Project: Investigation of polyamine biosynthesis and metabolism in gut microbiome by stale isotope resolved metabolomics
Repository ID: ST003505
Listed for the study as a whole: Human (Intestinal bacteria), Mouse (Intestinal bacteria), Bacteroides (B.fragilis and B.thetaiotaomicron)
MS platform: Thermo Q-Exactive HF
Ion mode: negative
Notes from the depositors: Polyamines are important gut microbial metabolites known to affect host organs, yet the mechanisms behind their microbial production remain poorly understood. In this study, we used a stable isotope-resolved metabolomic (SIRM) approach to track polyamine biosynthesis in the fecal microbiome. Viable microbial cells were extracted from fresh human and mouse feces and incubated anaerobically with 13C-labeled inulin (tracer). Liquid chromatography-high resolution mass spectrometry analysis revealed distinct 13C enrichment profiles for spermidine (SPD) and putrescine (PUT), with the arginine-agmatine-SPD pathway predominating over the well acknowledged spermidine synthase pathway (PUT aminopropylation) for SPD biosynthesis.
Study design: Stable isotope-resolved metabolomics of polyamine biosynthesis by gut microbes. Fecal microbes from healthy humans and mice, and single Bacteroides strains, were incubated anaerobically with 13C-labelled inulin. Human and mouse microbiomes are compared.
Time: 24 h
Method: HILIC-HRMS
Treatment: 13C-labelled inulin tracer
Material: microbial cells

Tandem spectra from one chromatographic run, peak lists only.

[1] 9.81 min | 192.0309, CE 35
[87.0063,31]; [104.9992,944];
[111.0064,47]; [115.0482,44];
[120.0100,999]; [120.9941,51];
[130.9902,77]; [132.9879,38];
[192.0316,40]

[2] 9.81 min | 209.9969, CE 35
[56.9784,394]; [68.9936,300];
[78.9568,47]; [83.9890,40];
[104.9273,43]; [104.9936,60];
[108.9841,51]; [121.0271,50];
[122.0699,62]; [130.9024,31];
[142.9899,38]; [166.0520,182];
[166.9720,999]; [166.9911,135];
[170.9849,42]; [196.8926,150]

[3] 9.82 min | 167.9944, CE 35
[68.9936,999]

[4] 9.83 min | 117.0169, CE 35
[73.0273,999]; [74.0218,103];
[74.0306,61]; [99.0064,95];
[117.0170,243]

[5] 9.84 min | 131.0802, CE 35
[71.0117,103]; [88.0381,999];
[114.0175,53]; [115.0012,255];
[131.0800,57]

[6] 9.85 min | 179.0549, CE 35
[60.0345,519]; [61.0185,223];
[74.0216,51]; [90.0448,566];
[91.0482,999]; [100.0009,62];
[116.0514,41]; [117.0274,230];
[117.0549,48]; [118.0113,203];
[134.0619,244]; [135.0653,123];
[161.0447,67]; [179.0550,345]

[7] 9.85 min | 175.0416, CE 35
[58.0278,50]; [60.0345,295];
[61.0185,132]; [71.0117,67];
[88.0381,999]; [96.9907,47];
[114.0173,173]; [114.0446,53];
[115.0012,149]; [130.0485,30];
[131.0801,83]; [132.0552,224];
[158.0344,50]

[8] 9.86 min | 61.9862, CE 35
[60.9911,999]; [61.9863,534]

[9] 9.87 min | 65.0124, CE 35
[63.9905,5]; [64.0046,14];
[65.0124,999]

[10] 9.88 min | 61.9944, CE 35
[60.9911,999]; [61.9863,486]

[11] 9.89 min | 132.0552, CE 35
[60.0345,47]; [71.0117,122];
[88.0381,999]; [89.0415,61];
[114.0172,54]; [115.0013,246]

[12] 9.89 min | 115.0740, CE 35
[70.0277,12]; [70.0552,69];
[71.0117,329]; [72.0068,14];
[72.0149,19]; [72.0345,10];
[83.0116,209]; [115.0741,999]

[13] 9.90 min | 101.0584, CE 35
[56.9938,55]; [57.0325,6];
[60.9910,15]; [101.0585,999]

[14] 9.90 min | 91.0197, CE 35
[59.9652,46]; [74.9886,999];
[75.9600,51]; [75.9881,34];
[91.0198,263]

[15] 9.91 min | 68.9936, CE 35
[50.0017,9]; [68.9936,999]

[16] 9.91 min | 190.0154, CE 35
[58.9941,357]; [68.0484,416];
[73.0271,48]; [84.0431,70];
[85.0271,45]; [87.0065,94];
[102.9837,123]; [111.0065,124];
[112.0380,999]; [113.0415,69];
[120.0430,134]; [146.0259,88];
[164.0330,60]; [190.0136,53]

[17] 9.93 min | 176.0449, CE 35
[58.0279,37]; [60.0345,344];
[61.0185,135]; [71.0117,68];
[88.0381,999]; [89.0413,32];
[90.0446,33]; [91.0482,63];
[96.9907,37]; [114.0174,161];
[114.0445,53]; [115.0013,147];
[132.0553,312]; [158.0347,77];
[176.0451,291]

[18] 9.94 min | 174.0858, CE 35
[58.0278,307]; [59.0118,137];
[59.0312,40]; [71.0117,65];
[88.0381,999]; [89.0415,41];
[96.9908,38]; [112.0381,62];
[114.0173,164]; [115.0013,152];
[130.0485,225]; [131.0520,54];
[131.0801,301]; [156.0276,41]

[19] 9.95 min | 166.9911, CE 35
[68.9936,999]; [166.9911,62]

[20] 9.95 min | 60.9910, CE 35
[60.9911,999]

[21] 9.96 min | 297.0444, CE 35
[74.9883,39]; [92.9988,35];
[149.0070,893]; [150.0064,68];
[223.0255,47]; [264.9820,522];
[265.9830,91]; [281.0135,302];
[282.0123,56]; [282.9925,75];
[297.0445,999]

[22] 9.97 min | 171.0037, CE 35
[57.9736,63]; [78.9568,999];
[96.9672,89]; [127.0739,35];
[171.0042,178]

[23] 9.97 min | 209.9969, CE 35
[56.9783,521]; [68.9934,423];
[78.9568,164]; [108.9838,94];
[121.0267,80]; [166.0515,189];
[166.9715,999]; [166.9917,144]

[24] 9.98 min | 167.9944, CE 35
[68.9936,999]

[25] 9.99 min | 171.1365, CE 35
[57.9736,57]; [78.9568,999];
[96.9673,75]; [127.0740,36];
[171.1365,522]

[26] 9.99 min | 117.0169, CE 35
[73.0273,999]; [74.0217,52];
[74.0306,78]; [99.0064,98];
[117.0169,244]

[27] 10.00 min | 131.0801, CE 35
[60.0345,34]; [71.0117,126];
[88.0381,999]; [114.0173,52];
[115.0013,277]; [131.0803,35]

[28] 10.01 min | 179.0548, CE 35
[60.0345,523]; [61.0185,230];
[74.0216,60]; [90.0448,543];
[91.0481,999]; [100.0008,62];
[116.0515,48]; [117.0273,223];
[118.0113,200]; [134.0619,268];
[135.0654,100]; [161.0441,84];
[179.0550,322]

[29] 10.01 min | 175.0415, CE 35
[58.0278,56]; [60.0345,305];
[61.0185,127]; [71.0117,72];
[88.0381,999]; [96.9908,42];
[114.0173,157]; [114.0446,48];
[115.0013,142]; [130.0486,31];
[131.0801,40]; [132.0552,206];
[158.0344,42]

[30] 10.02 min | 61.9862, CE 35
[60.9911,999]; [61.9863,423]

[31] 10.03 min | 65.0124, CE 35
[63.9904,5]; [64.0046,14];
[64.9505,7]; [65.0124,999]

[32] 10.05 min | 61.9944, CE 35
[60.9911,999]; [61.9863,394]

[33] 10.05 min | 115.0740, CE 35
[59.0117,16]; [70.0275,11];
[70.0551,214]; [71.0117,241];
[72.0070,9]; [72.0150,16];
[83.0116,222]; [86.0501,9];
[103.9207,9]; [115.0740,999]

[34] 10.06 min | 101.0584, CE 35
[56.9938,71]; [60.9909,23];
[101.0584,999]

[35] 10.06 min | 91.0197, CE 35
[59.9652,54]; [74.9885,999];
[75.9600,53]; [75.9881,36];
[91.0198,318]

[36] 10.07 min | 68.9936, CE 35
[68.0119,11]; [68.0484,7];
[68.9936,999]

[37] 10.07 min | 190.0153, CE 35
[58.9941,298]; [68.0484,330];
[84.0432,49]; [102.9836,133];
[111.0063,46]; [112.0380,999];
[113.0414,60]; [120.0431,31];
[146.0257,79]

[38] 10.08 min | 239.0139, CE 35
[64.9505,67]; [71.9890,32];
[74.0048,651]; [86.0223,96];
[91.0196,41]; [117.9944,35];
[120.0100,999]; [151.9821,125];
[223.0257,445]; [224.0269,51]

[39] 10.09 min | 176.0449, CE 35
[58.0277,44]; [60.0345,334];
[61.0185,143]; [71.0117,57];
[88.0381,999]; [89.0414,37];
[90.0448,43]; [91.0481,54];
[96.9909,36]; [114.0173,175];
[114.0444,53]; [115.0013,147];
[132.0552,279]; [158.0345,54];
[176.0449,222]

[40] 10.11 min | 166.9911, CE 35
[68.9936,999]; [166.9912,42]
